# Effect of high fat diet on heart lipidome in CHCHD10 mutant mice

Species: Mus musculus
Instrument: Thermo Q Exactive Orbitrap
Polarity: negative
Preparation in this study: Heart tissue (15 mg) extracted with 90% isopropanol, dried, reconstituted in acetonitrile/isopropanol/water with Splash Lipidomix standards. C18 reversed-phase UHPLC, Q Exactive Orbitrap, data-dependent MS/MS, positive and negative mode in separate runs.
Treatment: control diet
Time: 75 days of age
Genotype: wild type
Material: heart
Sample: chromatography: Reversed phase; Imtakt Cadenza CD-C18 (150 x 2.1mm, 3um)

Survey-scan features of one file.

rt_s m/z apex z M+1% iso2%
1335 755.4940 5.2e4 - - -
1335 718.6370 4.8e4 - - -
1335 718.5751 4.6e4 - - -
1336 620.5963 5.5e5 1 43 -
1336 734.5921 5.3e5 1 44 11
1336 1565.9554 4.4e5 1 84 42
1336 807.6838 1.3e5 1 65 -
1336 761.6123 1.0e5 1 35 -
1336 960.8059 1.0e5 1 59 34
1336 878.6625 8.6e4 - - -
1336 1004.7708 8.3e4 1 79 45
1336 918.7599 5.4e4 1 61 -
1336 748.4029 5.3e4 - - -
1336 761.5270 4.9e4 - - -
1336 870.7056 4.6e4 1 61 -
1336 886.5550 4.4e4 - - -
1337 650.6104 8.6e4 1 46 -
1337 624.5938 7.8e4 - - -
1337 393.1722 7.0e4 - - -
1337 1030.7836 6.5e4 1 68 -
1338 887.7238 2.7e5 1 50 17
1338 786.6367 1.5e5 1 57 -
1338 1417.9168 1.4e5 1 76 -
1338 714.6076 1.4e5 - - -
1338 904.7125 6.5e4 1 44 -
1339 1393.9175 5.3e5 1 81 -
1339 1415.9002 9.5e4 1 91 -
1339 731.5989 6.9e4 - - -
1341 1441.9152 1.8e5 1 89 -
1341 1569.9777 9.4e4 1 89 -
1341 1504.9116 5.0e4 - - -
1342 1552.9082 1.4e5 1 87 74
1342 1541.9495 9.1e4 1 90 -
1342 1526.8930 5.8e4 1 58 46
1343 1491.9292 2.5e5 1 100 -
1343 1530.9251 1.4e5 1 96 50
1343 1535.9233 9.2e4 1 94 43
1343 1483.9019 7.4e4 1 80 40
1343 687.5723 6.7e4 1 45 -
1344 828.6491 4.3e5 1 55 16
1344 738.6624 6.4e4 1 31 -
1344 451.2918 4.9e4 - - -
1345 985.7472 2.4e5 1 68 23
1345 1012.7690 2.4e5 1 45 15
1345 726.5599 1.0e5 1 43 -
1345 696.9918 6.1e4 - - -
1345 717.7132 5.7e4 - - -
1345 696.6428 4.6e4 - - -
1347 1533.9213 1.4e5 1 111 -
1347 1580.9336 1.1e5 1 78 50
1347 1407.9320 1.0e5 1 67 35
1347 294.1788 1.0e5 - - -
1347 1579.9124 6.5e4 - - -
1347 1028.7711 6.5e4 1 83 -
1347 789.7703 5.9e4 - - -
1347 474.2857 5.8e4 - - -
1348 706.6354 3.4e5 1 48 -
1348 747.4790 3.2e5 2 89 -
1348 374.2450 1.1e5 - - -
1348 1585.9344 1.1e5 1 67 42
1348 373.9945 1.0e5 2 46 -
1348 1496.2172 1.0e5 1 99 -
1349 1433.9494 4.2e5 1 102 -
1349 669.6232 2.5e5 1 16 -
1349 729.6358 1.3e5 1 36 -
1349 221.1544 9.9e4 - - -
1349 723.6260 8.5e4 - - -
1349 879.4583 7.3e4 1 42 -
1349 1151.8109 6.3e4 1 92 -
1349 505.3322 4.6e4 - - -
1350 712.6464 4.3e5 1 46 16
1350 1037.7793 2.2e5 1 74 -
1350 634.6116 2.0e5 1 44 -
1350 748.6065 9.5e4 - - -
1350 1436.9635 7.7e4 - - -
1350 632.9378 6.2e4 1 47 -
1350 817.6494 5.0e4 - - -
1351 670.5862 4.7e5 1 49 36
1351 1369.9175 3.6e5 1 90 32
1351 1011.7637 3.1e5 - - -
1351 763.6034 1.3e5 1 46 -
1351 1417.9146 1.2e5 1 95 -
1351 708.6432 6.3e4 - - -
1351 760.9880 5.6e4 - - -
1351 1057.8024 4.9e4 - - -
1352 759.7595 1.8e5 1 55 -
1352 453.2869 1.4e5 1 27 -
1352 1483.9620 1.3e5 1 113 -
1352 380.2716 1.0e5 - - -
1352 459.3267 7.6e4 - - -
1352 299.2589 6.0e4 - - -
1352 664.6251 5.1e4 - - -
1354 293.1760 5.0e5 - - -
1354 355.4907 6.3e4 - - -
1355 1465.9698 5.2e5 - - -
1355 779.5976 4.0e5 1 48 -
1355 710.9725 2.3e5 2 57 -
1355 735.4785 1.7e5 2 88 -
1355 1485.9131 1.4e5 - - -
1356 1165.9896 2.1e5 - - -
1356 1546.8774 1.0e5 - - -
1357 1447.7199 5.7e5 2 88 -
1357 665.6201 3.7e5 - - -
1357 1350.8429 1.8e5 - - -
1357 1450.2633 1.6e5 - - -
1357 1432.9373 1.6e5 - - -
1357 581.5259 1.4e5 1 38 -
1357 361.8723 1.3e5 2 72 -
1358 361.9940 6.1e5 2 45 -
1358 1448.2592 2.9e5 - - -
1358 710.4706 2.9e5 - - -
1358 1449.4281 2.9e5 1 86 -
1358 1450.2166 2.6e5 - - -
1358 1447.5559 2.5e5 1 52 -
1358 362.1188 1.8e5 - - -
1358 1390.8828 1.7e5 - - -
1358 1266.9852 1.4e5 - - -
1358 1404.9042 1.0e5 - - -
1358 361.7412 5.5e4 - - -
1359 610.5604 9.3e4 - - -
1361 748.4856 2.7e5 2 82 -
1361 849.4682 2.0e5 - - -
1361 1118.1969 1.3e5 2 143 -
1361 1429.9551 1.0e5 - - -
1361 695.4656 9.5e4 - - -
1362 368.7483 1.0e5 - - -
1362 368.4976 9.8e4 - - -
1363 726.6610 1.1e5 - - -
1363 832.6058 6.7e4 - - -
1363 299.2592 6.5e4 - - -
1363 638.5711 6.1e4 - - -
1364 1473.8229 2.0e5 - - -
1364 1409.9545 1.4e5 1 112 -
1364 749.9946 9.7e4 - - -
1364 721.6537 6.4e4 - - -
1365 648.6267 2.8e5 1 25 -
1365 684.6066 2.6e5 1 55 35
1365 698.6123 1.9e5 1 47 -
1365 678.6400 1.2e5 1 50 -
1365 481.3318 1.1e5 - - -
1365 683.6387 8.6e4 - - -
1365 1486.9246 8.2e4 - - -
1365 832.8200 7.8e4 - - -
1366 1461.9792 3.9e5 1 97 -
1366 652.6249 2.7e5 1 40 -
1366 1013.7781 2.0e5 1 71 -
1366 1371.9338 1.3e5 1 67 -
1366 407.2815 9.1e4 - - -
1366 309.1706 7.9e4 - - -
1366 1040.8002 7.2e4 - - -
1366 1545.9690 7.1e4 - - -
1366 767.5418 6.6e4 - - -
1366 1552.0192 6.3e4 - - -
1366 451.2907 5.6e4 - - -
1366 859.6896 5.3e4 - - -
1367 857.4738 1.2e5 - - -
1367 1430.9630 8.1e4 - - -
1367 720.6511 6.0e4 - - -
1369 1549.9015 7.6e4 - - -
1369 711.9801 5.7e4 - - -
1370 689.0053 1.3e5 - - -
1370 1450.2744 9.6e4 - - -
1370 1039.7940 8.1e4 - - -
1370 1434.9591 7.5e4 - - -
1370 1452.3949 6.1e4 - - -
1370 482.3351 5.3e4 - - -
1371 1449.8276 5.7e5 1 72 42
1371 833.4722 3.1e5 1 35 -
1371 1449.7318 2.6e5 - - -
1371 362.7489 2.3e5 - - -
1371 1488.9302 1.0e5 - - -
1371 1449.5210 1.0e5 - - -
1371 1451.7426 8.4e4 - - -
1371 362.6228 6.7e4 - - -
1371 481.1616 4.4e4 - - -
1372 473.2820 2.1e5 1 37 -
1372 695.9956 1.9e5 1 51 -
1372 737.9957 1.9e5 - - -
1372 1449.6822 1.2e5 - - -
1372 779.5809 9.5e4 - - -
1372 233.1547 9.4e4 - - -
1372 1476.4223 6.2e4 - - -
1372 776.5600 6.1e4 - - -
1372 1533.9346 5.8e4 - - -
1372 775.5562 5.1e4 - - -
1372 630.9427 4.6e4 - - -
1372 901.8953 4.5e4 - - -
1373 1481.9793 2.6e5 1 102 -
1373 801.8066 2.0e5 1 61 -
1373 380.2722 8.6e4 - - -
1373 917.8913 8.0e4 1 63 -
1373 821.5645 5.1e4 - - -
1373 1065.9947 4.8e4 - - -
1373 369.0005 4.6e4 - - -
1373 250.1442 4.5e4 - - -
1374 1412.9656 1.6e5 - - -
1374 740.6768 8.6e4 1 42 -
1374 738.4976 7.3e4 - - -
1374 377.2732 7.1e4 - - -
1374 1166.9911 6.5e4 - - -
